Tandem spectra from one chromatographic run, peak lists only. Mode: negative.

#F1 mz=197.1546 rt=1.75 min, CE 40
178.984  100
197.155  49

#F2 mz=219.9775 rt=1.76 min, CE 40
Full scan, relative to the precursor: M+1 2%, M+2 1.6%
61.988  52
201.071  34
202.079  100
203.051  4
203.087  99

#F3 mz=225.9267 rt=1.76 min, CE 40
61.988  55
143.992  6
150.945  3
201.071  32
202.079  90
203.087  100

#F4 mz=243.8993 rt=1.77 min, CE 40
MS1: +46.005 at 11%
61.988  22
197.908  5
201.072  36
202.079  88
202.978  5
203.087  100
243.898  3

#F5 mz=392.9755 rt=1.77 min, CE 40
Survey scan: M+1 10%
61.988  15
146.967  8
197.937  3
201.072  37
202.079  100
203.087  93
392.977  4

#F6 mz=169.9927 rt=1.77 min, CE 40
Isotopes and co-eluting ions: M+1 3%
73.103  82
85.005  100
106.175  87
154.389  88

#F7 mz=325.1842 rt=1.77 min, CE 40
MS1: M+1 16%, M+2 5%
151.027  4
173.050  3
183.012  14
201.072  34
202.058  2
202.079  100
202.978  3
203.087  95
325.185  26

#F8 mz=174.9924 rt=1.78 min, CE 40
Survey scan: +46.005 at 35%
82.103  70
102.990  79
108.991  100
156.943  76

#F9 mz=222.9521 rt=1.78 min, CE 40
59.014  64
61.988  27
126.009  4
141.017  17
153.021  3
180.031  14
201.071  34
202.079  100
203.087  99
206.012  3

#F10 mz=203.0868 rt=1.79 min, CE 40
59.014  15
129.961  3
158.085  2
201.072  32
203.087  100

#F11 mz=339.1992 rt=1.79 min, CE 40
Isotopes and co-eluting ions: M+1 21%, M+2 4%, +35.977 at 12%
61.988  5
88.065  3
147.062  3
183.011  14
201.072  29
202.079  100
203.087  93
256.905  3
284.201  3
339.199  38

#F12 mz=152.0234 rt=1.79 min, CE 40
108.021  45
109.016  16
109.024  100

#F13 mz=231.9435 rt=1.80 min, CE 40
61.988  43
146.967  15
201.071  37
202.079  100
203.087  95

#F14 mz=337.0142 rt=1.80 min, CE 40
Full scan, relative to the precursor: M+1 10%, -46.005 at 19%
59.014  4
173.009  15
193.877  3
201.072  30
202.079  100
202.977  4
203.087  98
254.908  8
255.011  11
255.234  8

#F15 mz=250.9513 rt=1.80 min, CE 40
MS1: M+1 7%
84.991  15
150.018  9
193.970  3
201.071  47
202.079  100
202.977  5
203.087  98
232.942  5

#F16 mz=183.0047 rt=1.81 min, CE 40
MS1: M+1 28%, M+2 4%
55.984  24
83.025  27
106.918  23
136.839  19
183.004  100

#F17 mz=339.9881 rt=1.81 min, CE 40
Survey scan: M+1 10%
55.910  3
61.988  15
104.020  3
111.132  3
126.976  3
201.072  37
202.079  95
202.978  4
203.087  100

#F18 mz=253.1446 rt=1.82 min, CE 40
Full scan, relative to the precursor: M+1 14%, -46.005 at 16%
78.992  3
201.072  39
202.079  89
203.053  4
203.087  100
209.153  3

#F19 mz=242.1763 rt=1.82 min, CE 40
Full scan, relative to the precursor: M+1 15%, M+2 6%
61.989  5
177.860  3
201.071  30
202.079  96
203.087  100
242.177  5

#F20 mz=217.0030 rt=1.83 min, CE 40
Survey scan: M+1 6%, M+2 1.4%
59.014  18
60.017  9
88.001  3
114.957  6
136.147  3
175.997  4
201.071  39
202.055  7
202.079  97
202.977  6
203.052  4
203.087  100

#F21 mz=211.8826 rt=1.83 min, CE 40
61.988  8
63.963  3
64.009  3
64.971  8
84.011  3
94.940  3
126.905  31
201.071  36
202.079  100
203.052  5
203.087  97

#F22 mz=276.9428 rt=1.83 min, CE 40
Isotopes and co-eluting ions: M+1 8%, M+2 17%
52.945  3
64.906  3
90.909  3
176.929  12
201.071  38
202.079  100
203.051  5
203.087  95

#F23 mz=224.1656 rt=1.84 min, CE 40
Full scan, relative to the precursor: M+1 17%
59.014  3
106.142  3
177.909  2
201.071  41
202.079  96
202.977  4
203.050  5
203.087  100
224.167  5

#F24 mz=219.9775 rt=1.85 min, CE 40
57.051  3
61.988  48
201.072  38
202.079  100
203.087  98

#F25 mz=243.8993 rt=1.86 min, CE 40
61.988  13
151.913  2
166.988  2
201.072  34
202.079  99
202.103  5
203.087  100

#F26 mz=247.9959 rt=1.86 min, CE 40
130.911  2
136.008  8
163.019  5
201.072  40
202.079  88
202.978  4
203.050  5
203.087  100

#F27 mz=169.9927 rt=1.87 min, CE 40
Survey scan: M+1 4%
53.180  61
85.005  100
95.379  66
103.655  53
112.723  67

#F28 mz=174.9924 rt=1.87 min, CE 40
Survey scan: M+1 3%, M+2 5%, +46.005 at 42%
62.318  77
64.974  63
65.320  66
75.346  64
76.328  74
106.503  62
108.991  100

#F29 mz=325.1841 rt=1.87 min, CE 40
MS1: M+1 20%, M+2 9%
89.893  2
95.896  2
175.914  2
183.013  9
201.072  32
202.079  88
203.087  100
270.074  2
325.186  20

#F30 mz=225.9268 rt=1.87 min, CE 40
55.005  2
61.988  44
75.961  2
201.072  27
202.079  93
202.978  4
203.087  100
219.081  3

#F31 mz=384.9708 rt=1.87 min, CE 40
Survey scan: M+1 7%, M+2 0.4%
61.989  3
201.072  34
202.079  100
202.978  3
203.087  88
204.067  2

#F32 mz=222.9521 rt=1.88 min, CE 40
59.014  60
61.988  21
74.991  4
93.002  3
97.115  3
126.011  4
141.018  18
153.022  3
180.032  10
201.072  27
202.079  98
203.052  3
203.087  100
206.011  4

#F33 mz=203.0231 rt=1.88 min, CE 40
59.014  51
123.991  8
201.071  100

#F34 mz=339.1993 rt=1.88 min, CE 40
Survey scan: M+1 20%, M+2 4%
128.122  2
183.013  13
201.072  34
202.079  100
203.087  98
210.170  3
339.199  28

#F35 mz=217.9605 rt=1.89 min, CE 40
59.014  17
60.017  7
114.958  6
158.947  4
194.195  3
201.071  30
202.079  93
203.087  100

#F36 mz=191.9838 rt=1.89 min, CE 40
54.851  56
59.014  100
82.564  51
96.281  54

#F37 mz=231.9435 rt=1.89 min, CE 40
61.988  30
73.052  3
75.973  3
93.052  3
95.104  3
146.966  8
201.072  35
202.079  100
203.052  4
203.087  99
214.246  3

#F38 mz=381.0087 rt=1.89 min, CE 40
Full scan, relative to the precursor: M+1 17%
59.014  8
176.111  2
197.937  2
201.072  38
202.079  83
203.087  100
217.004  11
219.080  3

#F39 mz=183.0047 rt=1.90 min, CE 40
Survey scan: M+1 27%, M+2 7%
69.047  23
83.025  38
123.009  30
183.005  100

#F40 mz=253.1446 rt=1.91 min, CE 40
144.113  3
201.072  32
202.079  88
202.977  4
203.087  100
209.154  3

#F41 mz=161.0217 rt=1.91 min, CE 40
66.010  34
116.929  100
118.016  28
142.926  30
145.027  33
161.022  84

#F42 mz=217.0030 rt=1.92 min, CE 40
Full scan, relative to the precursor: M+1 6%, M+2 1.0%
59.014  22
60.017  9
88.992  3
114.957  4
148.154  3
175.996  4
201.072  40
202.058  2
202.079  100
203.087  95

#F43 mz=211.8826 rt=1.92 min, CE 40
63.963  3
64.970  7
126.905  29
138.837  3
141.002  3
146.098  4
201.071  37
202.057  3
202.079  99
202.980  3
203.053  4
203.087  100

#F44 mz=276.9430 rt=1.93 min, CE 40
60.058  3
88.024  3
176.929  9
194.940  5
201.071  37
202.079  100
203.087  97

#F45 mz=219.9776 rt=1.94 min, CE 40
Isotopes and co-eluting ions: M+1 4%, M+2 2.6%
61.988  74
183.835  3
201.072  33
202.079  93
203.087  100

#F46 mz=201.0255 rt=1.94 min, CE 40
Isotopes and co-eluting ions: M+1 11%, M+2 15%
54.036  13
59.014  100
60.017  22
61.988  83
70.908  15
95.081  14
101.978  12
113.875  12
116.929  30

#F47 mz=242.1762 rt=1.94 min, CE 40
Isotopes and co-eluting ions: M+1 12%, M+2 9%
57.041  3
61.988  5
152.993  3
201.072  40
202.079  96
203.052  3
203.087  100
242.176  6

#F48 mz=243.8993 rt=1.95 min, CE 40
57.000  3
61.988  14
185.967  3
197.906  4
201.071  31
202.079  93
203.087  100

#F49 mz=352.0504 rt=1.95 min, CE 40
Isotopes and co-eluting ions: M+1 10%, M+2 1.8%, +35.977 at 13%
61.988  26
71.071  2
108.937  4
135.031  70
187.103  3
201.071  34
202.079  100
203.052  4
203.087  95
267.074  44
352.052  8

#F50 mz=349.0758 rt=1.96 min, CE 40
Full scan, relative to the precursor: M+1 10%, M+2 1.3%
135.031  87
201.072  35
202.056  6
202.079  89
203.087  100
267.074  51

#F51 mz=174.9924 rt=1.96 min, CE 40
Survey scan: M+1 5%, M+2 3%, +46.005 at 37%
53.559  72
67.215  78
79.264  77
108.991  100
110.458  92

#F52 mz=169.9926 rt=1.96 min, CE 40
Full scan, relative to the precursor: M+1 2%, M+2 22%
55.016  85
83.254  99
92.648  86
95.250  100
109.367  98
160.291  100

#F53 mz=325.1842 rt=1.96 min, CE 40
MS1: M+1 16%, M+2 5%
74.910  2
108.846  3
135.032  12
141.922  3
183.013  9
201.071  33
202.079  86
202.206  3
202.979  5
203.087  100
267.074  11
325.184  17

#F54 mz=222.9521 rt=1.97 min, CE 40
59.014  58
61.988  19
81.006  3
126.010  4
133.851  3
141.017  12
180.032  10
201.072  35
202.079  99
203.087  100
219.081  2

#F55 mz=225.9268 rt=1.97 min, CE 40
61.988  51
83.033  2
134.995  3
143.992  4
201.072  42
202.058  2
202.079  100
203.087  99

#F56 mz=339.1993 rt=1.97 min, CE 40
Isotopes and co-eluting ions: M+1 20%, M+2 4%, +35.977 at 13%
102.915  3
183.012  10
183.223  2
201.071  35
202.079  98
203.087  100
339.198  24

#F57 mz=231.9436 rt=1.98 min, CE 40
61.988  19
95.048  3
146.967  5
201.071  37
202.079  90
203.052  3
203.087  100
219.083  3

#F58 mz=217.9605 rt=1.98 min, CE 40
59.014  12
60.017  11
114.958  4
168.086  2
175.996  5
201.071  39
202.079  100
202.103  5
203.087  99

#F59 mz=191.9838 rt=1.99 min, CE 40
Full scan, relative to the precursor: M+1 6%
59.014  100
86.846  84
89.885  85
98.206  85

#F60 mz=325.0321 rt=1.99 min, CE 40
50.918  2
53.930  3
88.022  3
127.128  2
135.032  7
139.025  2
183.013  6
201.071  40
202.079  100
202.978  4
203.087  96
236.273  2
267.074  7

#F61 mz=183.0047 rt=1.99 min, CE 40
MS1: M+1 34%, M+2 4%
56.957  31
61.989  44
83.025  39
132.868  30
183.005  100

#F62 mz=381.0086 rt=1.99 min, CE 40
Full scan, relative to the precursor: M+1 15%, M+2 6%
59.014  9
69.988  3
138.019  3
168.047  2
201.071  40
202.079  93
202.978  4
203.087  100
217.003  14

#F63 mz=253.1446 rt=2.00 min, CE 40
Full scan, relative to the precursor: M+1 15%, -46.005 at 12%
201.072  39
202.079  98
202.979  3
203.087  100
209.155  6

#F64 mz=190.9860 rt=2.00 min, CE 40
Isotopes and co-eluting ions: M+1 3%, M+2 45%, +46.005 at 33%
58.919  90
59.014  100
63.648  84
99.417  86
123.716  88
185.133  90

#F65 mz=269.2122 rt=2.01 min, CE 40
201.072  31
202.079  100
203.087  91
260.142  3
269.214  5

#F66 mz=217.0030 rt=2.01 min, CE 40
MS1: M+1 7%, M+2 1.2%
59.014  15
60.017  10
114.957  4
201.071  32
202.079  99
203.087  100

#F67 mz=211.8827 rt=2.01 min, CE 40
64.971  5
126.905  24
141.002  4
152.183  2
167.931  3
201.072  35
202.079  100
203.087  98

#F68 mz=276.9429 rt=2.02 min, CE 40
105.974  2
127.140  3
176.929  5
183.914  2
201.072  36
202.079  91
203.052  3
203.087  100
267.798  2

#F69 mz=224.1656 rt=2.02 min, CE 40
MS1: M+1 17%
59.014  3
126.906  3
198.154  2
201.071  34
202.079  87
202.976  3
203.087  100
224.166  7

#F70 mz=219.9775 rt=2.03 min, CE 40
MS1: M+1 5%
61.988  59
75.951  2
166.111  3
201.072  33
202.057  3
202.079  98
203.053  3
203.087  100
219.978  2

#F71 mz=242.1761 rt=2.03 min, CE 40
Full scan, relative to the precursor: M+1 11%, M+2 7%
61.988  5
81.059  3
92.024  3
201.072  33
202.079  100
202.978  3
203.087  100
242.177  4

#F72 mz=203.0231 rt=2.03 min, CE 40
59.014  41
97.006  6
151.969  6
201.071  100

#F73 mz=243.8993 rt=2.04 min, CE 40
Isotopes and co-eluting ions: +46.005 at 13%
51.082  2
61.988  11
71.010  2
193.094  3
197.907  2
201.072  34
202.079  100
202.979  2
203.087  87

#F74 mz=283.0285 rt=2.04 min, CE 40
53.991  3
59.014  6
95.894  2
201.025  3
201.071  40
202.079  100
203.052  3
203.087  94

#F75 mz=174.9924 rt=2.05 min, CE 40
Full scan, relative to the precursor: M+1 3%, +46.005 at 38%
50.326  87
63.631  91
81.502  100

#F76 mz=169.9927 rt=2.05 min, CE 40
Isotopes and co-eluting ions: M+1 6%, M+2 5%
63.056  85
85.004  100
144.010  77
156.882  80

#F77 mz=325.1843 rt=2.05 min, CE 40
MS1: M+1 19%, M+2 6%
183.013  6
201.072  37
202.079  100
203.087  94
219.082  3
325.186  16

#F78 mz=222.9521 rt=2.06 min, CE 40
59.014  69
61.989  26
74.991  4
141.017  16
149.010  2
153.021  6
180.032  10
201.072  36
202.079  95
203.052  3
203.087  100
206.010  3

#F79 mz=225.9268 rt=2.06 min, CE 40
61.988  53
143.992  3
201.071  34
202.079  96
202.976  3
203.052  3
203.087  100

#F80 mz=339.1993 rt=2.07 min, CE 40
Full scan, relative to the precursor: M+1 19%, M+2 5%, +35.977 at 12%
183.012  10
201.072  36
202.056  2
202.079  100
203.087  96
277.347  2
339.200  23

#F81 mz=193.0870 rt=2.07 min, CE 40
52.648  30
107.535  31
120.045  31
128.757  28
138.159  30
193.087  100

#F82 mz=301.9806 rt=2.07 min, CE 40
61.989  9
201.072  42
202.079  97
203.087  100

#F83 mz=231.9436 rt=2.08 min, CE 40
61.988  25
78.037  2
146.966  8
197.994  2
201.071  36
202.079  99
203.052  3
203.087  100

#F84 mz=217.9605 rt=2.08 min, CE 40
52.982  3
59.010  4
59.014  23
60.017  8
175.997  3
201.072  32
202.079  100
202.978  4
203.087  98

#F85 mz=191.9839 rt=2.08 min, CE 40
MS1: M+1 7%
50.462  78
59.014  90
65.567  95
115.852  100

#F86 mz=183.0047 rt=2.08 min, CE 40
70.022  25
83.025  51
123.009  26
124.847  24
183.005  100

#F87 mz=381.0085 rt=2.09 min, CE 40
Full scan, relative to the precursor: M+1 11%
59.014  9
66.009  3
89.018  2
174.992  3
201.072  39
202.079  97
202.979  3
203.087  100
217.004  14
340.794  2

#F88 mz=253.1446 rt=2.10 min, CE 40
77.953  3
188.111  3
201.071  35
202.079  100
203.087  100

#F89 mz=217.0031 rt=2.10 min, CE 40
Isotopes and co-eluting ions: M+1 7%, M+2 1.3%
59.014  20
60.017  6
158.948  5
168.091  3
175.996  5
201.071  30
202.057  2
202.079  100
203.087  99

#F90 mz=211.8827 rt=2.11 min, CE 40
61.988  4
63.962  3
93.916  3
120.122  3
126.905  21
201.072  37
201.108  3
202.058  2
202.079  100
203.051  4
203.087  98

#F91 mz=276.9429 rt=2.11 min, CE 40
59.014  3
176.930  8
194.940  3
201.072  34
202.079  89
203.087  100

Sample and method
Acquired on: Thermo Orbitrap Exploris 120
Method: QC scan range m/z 150-400
Run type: pooled QC
This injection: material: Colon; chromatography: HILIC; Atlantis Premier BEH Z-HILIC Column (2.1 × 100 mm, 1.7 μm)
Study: Untargeted metabolomics of the colon tissues from TIGARf/f mice and TIGARf/fVil1-Cre mice
